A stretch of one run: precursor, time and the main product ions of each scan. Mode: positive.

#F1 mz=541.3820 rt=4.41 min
159.062; 3 / 185.082; 6 / 198.109; 2 / 262.974; 3 / 270.187; 100 / 271.187; 14 / 272.038; 3 / 272.202; 95 / 273.203; 15 / 274.216; 2 / 286.173; 3 / 339.131; 3 / 351.221; 3 / 365.861; 3 / 472.027; 4 / 513.417; 2

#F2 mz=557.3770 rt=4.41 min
162.042; 10 / 163.052; 5 / 211.081; 7 / 270.185; 87 / 271.188; 27 / 272.200; 100 / 273.199; 18 / 284.192; 10 / 285.203; 5 / 286.179; 28 / 287.192; 10 / 288.199; 36 / 289.194; 11 / 298.223; 14 / 299.898; 6 / 308.022; 9 / 313.144; 6 / 366.056; 7 / 408.655; 9 / 427.407; 7 / 476.789; 6 / 490.851; 6

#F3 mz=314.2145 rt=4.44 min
116.047; 21 / 159.069; 39 / 160.077; 28 / 172.075; 42 / 173.080; 16 / 174.054; 20 / 175.063; 37 / 176.062; 16 / 184.075; 35 / 186.096; 15 / 188.070; 18 / 189.073; 16 / 190.086; 11 / 198.092; 25 / 200.111; 11 / 212.111; 25 / 214.130; 13 / 230.121; 11 / 238.122; 11 / 296.203; 12 / 298.212; 11 / 314.210; 100

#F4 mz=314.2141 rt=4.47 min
145.052; 17 / 158.061; 33 / 159.070; 100 / 160.069; 15 / 162.049; 31 / 172.076; 49 / 174.050; 23 / 175.059; 42 / 184.076; 43 / 185.083; 27 / 186.086; 19 / 196.078; 24 / 198.086; 22 / 200.107; 14 / 202.091; 18 / 210.092; 20 / 216.106; 21 / 221.116; 17 / 222.097; 17 / 225.287; 15 / 263.119; 26 / 296.201; 21

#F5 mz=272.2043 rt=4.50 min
130.066; 1 / 146.060; 1 / 159.068; 29 / 160.071; 4 / 168.080; 2 / 172.076; 18 / 173.081; 4 / 175.064; 3 / 184.075; 16 / 185.082; 7 / 186.089; 4 / 198.089; 1 / 270.184; 16 / 272.202; 100

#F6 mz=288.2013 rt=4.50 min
130.066; 2 / 144.046; 2 / 146.059; 1 / 158.061; 6 / 159.069; 58 / 160.072; 4 / 162.055; 11 / 163.059; 2 / 172.076; 16 / 173.082; 2 / 175.062; 7 / 176.069; 2 / 186.091; 14 / 187.095; 2 / 188.072; 2 / 200.106; 2 / 214.121; 2 / 228.139; 1 / 242.152; 1 / 270.187; 4 / 286.182; 2 / 288.198; 100

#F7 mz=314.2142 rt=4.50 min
131.073; 11 / 132.049; 13 / 158.061; 17 / 159.066; 63 / 160.073; 14 / 162.054; 37 / 163.060; 15 / 172.075; 76 / 173.086; 13 / 175.061; 28 / 176.073; 23 / 183.069; 14 / 184.076; 40 / 185.085; 12 / 186.083; 11 / 188.068; 17 / 198.092; 12 / 202.081; 10 / 210.093; 13 / 296.196; 16 / 312.197; 19 / 314.211; 100

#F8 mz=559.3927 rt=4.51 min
159.062; 3 / 173.089; 2 / 185.097; 2 / 246.005; 3 / 260.170; 3 / 270.184; 58 / 271.187; 14 / 272.200; 100 / 273.205; 30 / 274.211; 11 / 285.031; 2 / 286.184; 5 / 288.196; 85 / 289.199; 17 / 290.948; 2 / 335.128; 2 / 365.191; 2 / 392.985; 3 / 445.786; 3 / 448.171; 3

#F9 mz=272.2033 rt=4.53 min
130.063; 1 / 146.060; 1 / 147.068; 2 / 154.069; 1 / 158.058; 1 / 159.068; 33 / 160.072; 5 / 162.053; 1 / 168.081; 2 / 172.076; 18 / 173.080; 4 / 175.062; 6 / 176.064; 1 / 184.075; 21 / 185.083; 8 / 186.084; 8 / 188.071; 2 / 198.093; 2 / 270.185; 27 / 272.201; 100

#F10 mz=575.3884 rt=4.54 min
170.948; 7 / 252.019; 6 / 273.200; 6 / 286.192; 20 / 287.913; 4 / 288.195; 100 / 289.197; 20 / 298.216; 6 / 313.188; 6 / 314.209; 18 / 315.211; 9 / 339.271; 7 / 357.267; 5 / 370.127; 10 / 403.299; 5 / 409.144; 6

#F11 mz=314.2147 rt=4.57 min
146.061; 8 / 158.058; 27 / 159.067; 44 / 160.073; 11 / 162.054; 15 / 172.075; 53 / 175.060; 13 / 176.071; 20 / 183.072; 6 / 184.073; 17 / 185.079; 8 / 188.072; 18 / 189.069; 6 / 196.076; 12 / 197.078; 6 / 198.089; 9 / 210.088; 10 / 212.106; 7 / 245.101; 8 / 296.198; 6 / 297.212; 6 / 314.211; 100

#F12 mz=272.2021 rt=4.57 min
118.067; 1 / 143.101; 1 / 146.057; 4 / 147.068; 2 / 159.068; 42 / 160.073; 3 / 161.078; 1 / 168.079; 3 / 172.075; 16 / 173.081; 4 / 174.062; 1 / 175.062; 14 / 184.075; 24 / 185.083; 12 / 186.065; 3 / 188.073; 4 / 189.076; 2 / 198.094; 1 / 200.069; 2 / 202.083; 2 / 270.186; 32 / 272.201; 100

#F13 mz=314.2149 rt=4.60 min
146.058; 10 / 158.058; 17 / 159.069; 40 / 160.074; 19 / 162.055; 9 / 172.075; 38 / 174.055; 7 / 175.060; 16 / 176.069; 12 / 184.077; 22 / 185.081; 4 / 186.090; 6 / 188.072; 6 / 196.072; 4 / 198.095; 11 / 200.106; 8 / 202.086; 6 / 212.106; 7 / 216.101; 5 / 227.098; 5 / 296.204; 12 / 314.211; 100

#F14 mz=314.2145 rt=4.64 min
146.062; 8 / 158.062; 6 / 159.068; 46 / 160.072; 11 / 162.055; 8 / 172.077; 37 / 174.058; 9 / 175.063; 12 / 176.073; 11 / 184.076; 36 / 185.083; 10 / 188.072; 7 / 196.075; 7 / 198.088; 12 / 200.101; 5 / 202.084; 6 / 209.083; 5 / 211.098; 7 / 216.098; 6 / 296.203; 4 / 312.195; 4 / 314.210; 100

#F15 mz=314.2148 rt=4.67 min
144.047; 8 / 146.061; 6 / 158.063; 15 / 159.067; 41 / 160.074; 14 / 162.056; 17 / 172.077; 36 / 173.079; 11 / 175.062; 23 / 183.069; 13 / 184.076; 77 / 185.084; 23 / 186.083; 8 / 188.072; 17 / 196.076; 21 / 198.092; 29 / 202.080; 7 / 212.106; 8 / 224.111; 6 / 296.199; 6 / 312.199; 20 / 314.212; 100

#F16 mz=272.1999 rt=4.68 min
127.005; 3 / 139.066; 5 / 147.070; 9 / 159.069; 18 / 163.050; 4 / 168.080; 4 / 170.050; 4 / 172.077; 12 / 173.074; 6 / 175.061; 17 / 176.019; 3 / 177.044; 3 / 184.076; 44 / 185.084; 16 / 186.071; 3 / 187.062; 5 / 188.077; 8 / 191.976; 3 / 198.091; 2 / 229.139; 3 / 270.187; 43 / 272.199; 100

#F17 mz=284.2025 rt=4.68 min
146.062; 14 / 147.071; 9 / 159.071; 24 / 160.075; 5 / 168.082; 7 / 172.076; 15 / 173.082; 8 / 174.052; 6 / 175.062; 50 / 176.070; 7 / 184.075; 33 / 185.084; 23 / 186.057; 100 / 187.061; 7 / 188.076; 14 / 198.094; 5 / 199.093; 7 / 200.066; 10 / 201.073; 11 / 202.084; 15 / 214.087; 5 / 284.202; 94

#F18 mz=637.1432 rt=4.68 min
175.067; 18 / 260.164; 100 / 261.171; 11 / 265.938; 10 / 276.934; 36 / 289.012; 32 / 290.008; 13 / 292.952; 15 / 294.942; 53 / 295.941; 14 / 296.980; 12 / 298.216; 11 / 301.005; 11 / 333.994; 19 / 379.171; 11 / 413.108; 11 / 460.114; 16 / 484.068; 11 / 490.101; 13 / 536.090; 67 / 537.106; 18 / 538.079; 12

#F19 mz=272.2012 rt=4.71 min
146.059; 5 / 147.066; 6 / 158.062; 2 / 159.066; 17 / 160.068; 5 / 162.058; 3 / 168.084; 7 / 169.079; 4 / 172.077; 18 / 173.085; 6 / 175.060; 10 / 184.076; 27 / 185.077; 17 / 186.062; 11 / 188.070; 4 / 190.073; 3 / 198.096; 5 / 201.080; 3 / 258.742; 3 / 267.979; 3 / 270.184; 36 / 272.200; 100

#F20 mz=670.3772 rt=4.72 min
129.057; 17 / 171.132; 25 / 174.021; 22 / 211.118; 17 / 240.093; 18 / 260.170; 18 / 305.120; 18 / 312.163; 25 / 314.194; 21 / 315.101; 66 / 317.138; 21 / 352.848; 19 / 360.141; 18 / 378.762; 22 / 381.264; 100 / 382.252; 18 / 391.672; 26 / 409.161; 19 / 504.243; 17 / 526.336; 20 / 527.320; 31 / 537.240; 23

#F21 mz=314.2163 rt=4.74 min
158.060; 17 / 159.068; 60 / 160.072; 13 / 162.055; 14 / 172.075; 45 / 173.080; 12 / 174.057; 4 / 175.062; 17 / 176.071; 10 / 183.067; 10 / 184.075; 19 / 185.081; 9 / 186.088; 5 / 188.072; 8 / 196.078; 5 / 198.091; 14 / 199.094; 4 / 202.087; 4 / 210.090; 4 / 212.110; 9 / 296.199; 10 / 314.212; 100

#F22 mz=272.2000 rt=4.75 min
93.075; 5 / 120.056; 3 / 143.078; 3 / 146.051; 4 / 147.065; 9 / 159.067; 37 / 168.078; 11 / 170.058; 3 / 172.076; 18 / 173.080; 3 / 174.068; 5 / 175.066; 21 / 184.076; 43 / 184.941; 4 / 185.079; 22 / 186.093; 8 / 187.062; 5 / 188.075; 5 / 270.182; 38 / 272.201; 100

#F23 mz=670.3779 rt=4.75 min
112.045; 18 / 129.055; 47 / 169.045; 27 / 173.013; 16 / 196.086; 17 / 221.105; 18 / 243.014; 20 / 245.088; 23 / 263.049; 20 / 275.089; 20 / 315.110; 61 / 381.261; 100 / 382.271; 17 / 391.155; 18 / 409.186; 18 / 415.239; 18 / 503.245; 53 / 527.314; 34 / 537.216; 36 / 560.144; 20 / 561.261; 18 / 602.601; 21

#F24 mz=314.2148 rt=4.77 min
146.058; 5 / 158.059; 7 / 159.068; 19 / 160.070; 7 / 162.057; 7 / 172.074; 15 / 173.088; 4 / 174.055; 8 / 175.063; 26 / 176.068; 6 / 184.077; 13 / 185.017; 3 / 185.082; 6 / 186.083; 6 / 188.072; 9 / 189.077; 4 / 198.092; 9 / 202.086; 4 / 212.104; 4 / 230.122; 3 / 312.227; 18 / 314.212; 100

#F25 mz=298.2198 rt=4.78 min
146.059; 5 / 158.060; 4 / 159.067; 30 / 160.074; 3 / 172.076; 37 / 173.084; 9 / 174.053; 3 / 175.064; 4 / 184.076; 13 / 185.082; 4 / 186.088; 5 / 188.067; 3 / 198.094; 6 / 200.097; 2 / 210.094; 4 / 211.094; 4 / 213.107; 2 / 224.101; 3 / 227.126; 2 / 245.109; 3 / 296.200; 21 / 298.216; 100

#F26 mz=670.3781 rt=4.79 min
85.031; 30 / 107.048; 21 / 130.054; 16 / 139.043; 20 / 211.133; 28 / 215.025; 16 / 227.098; 16 / 245.036; 29 / 259.121; 16 / 279.143; 19 / 281.052; 22 / 315.101; 100 / 329.134; 16 / 378.129; 16 / 381.258; 95 / 382.259; 20 / 391.066; 19 / 409.176; 16 / 503.237; 20 / 527.307; 39 / 528.106; 19 / 538.232; 17

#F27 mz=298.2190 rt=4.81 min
146.058; 3 / 155.036; 2 / 158.057; 2 / 159.068; 33 / 160.073; 9 / 172.075; 21 / 173.084; 4 / 175.060; 4 / 184.076; 32 / 185.081; 13 / 186.086; 6 / 187.088; 4 / 198.085; 6 / 200.091; 2 / 210.092; 8 / 211.097; 5 / 212.102; 3 / 214.117; 3 / 228.140; 2 / 245.105; 3 / 296.197; 12 / 298.217; 100

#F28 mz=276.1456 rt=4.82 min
83.049; 6 / 151.047; 5 / 158.067; 5 / 175.061; 24 / 176.076; 9 / 188.075; 22 / 202.085; 8 / 245.106; 6 / 258.148; 5 / 274.183; 100 / 276.148; 4

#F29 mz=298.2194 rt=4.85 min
130.084; 2 / 140.052; 3 / 145.054; 2 / 146.059; 3 / 159.068; 19 / 160.074; 2 / 168.080; 4 / 172.074; 24 / 173.083; 7 / 183.065; 4 / 184.076; 39 / 185.082; 20 / 186.087; 11 / 198.092; 5 / 199.105; 2 / 200.078; 1 / 210.095; 3 / 211.095; 2 / 212.114; 2 / 224.102; 2 / 296.202; 8 / 298.216; 100

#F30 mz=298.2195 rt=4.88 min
145.054; 2 / 146.052; 1 / 158.066; 1 / 159.068; 28 / 160.073; 5 / 168.081; 4 / 172.077; 27 / 173.080; 4 / 183.067; 3 / 184.075; 44 / 185.083; 20 / 186.092; 12 / 187.097; 2 / 196.080; 2 / 198.092; 3 / 199.093; 2 / 210.094; 5 / 211.099; 2 / 212.108; 2 / 270.186; 2 / 296.200; 10 / 298.218; 100

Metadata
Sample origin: Pseudomonas aeruginosa
Mass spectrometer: microTOF LC
Sample: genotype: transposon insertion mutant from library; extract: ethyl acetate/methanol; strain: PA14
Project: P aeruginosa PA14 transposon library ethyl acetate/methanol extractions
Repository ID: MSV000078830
